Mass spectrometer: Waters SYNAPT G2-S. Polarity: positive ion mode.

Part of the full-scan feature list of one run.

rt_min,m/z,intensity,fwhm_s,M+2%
0.14,762.214,8.4e2,4,-
0.41,781.143,8.7e2,8,22
0.46,516.534,6.5e2,16,-
0.57,663.445,7.1e2,7,-
0.59,528.506,5.5e2,19,-
0.61,402.403,7.0e2,14,-
0.68,537.159,9.2e2,10,-
0.69,780.139,1.2e3,28,-
0.71,285.330,1.3e3,6,-
0.76,253.043,9.9e2,4,-
0.76,231.062,9.5e2,4,-
0.76,148.995,8.0e2,7,-
0.76,164.970,6.3e2,8,-
0.76,149.023,6.3e2,4,-
0.76,284.991,5.6e2,5,-
0.78,226.177,4.7e3,6,-
0.78,665.571,4.6e3,4,-
0.78,182.188,3.9e3,4,-
0.78,230.245,3.0e3,7,-
0.78,209.151,2.3e3,4,-
0.78,217.101,2.2e3,5,-
0.78,392.240,2.1e3,6,-
0.78,691.587,1.4e3,3,-
0.78,277.100,1.3e3,4,-
0.78,265.112,1.3e3,4,-
0.78,169.130,1.1e3,6,-
0.78,744.548,9.2e2,3,-
0.78,402.091,8.5e2,8,-
0.78,258.275,8.4e2,4,-
0.78,305.151,7.2e2,3,-
0.78,233.076,5.8e2,9,-
0.78,285.214,5.7e2,5,-
0.78,386.118,5.6e2,5,-
0.78,171.147,5.6e2,14,-
0.80,111.090,8.7e2,10,-
0.81,170.126,5.6e2,12,-
0.84,615.392,9.0e2,11,-
0.86,687.186,8.4e2,4,-
0.91,836.235,5.8e2,8,-
1.01,208.166,1.6e3,151,-
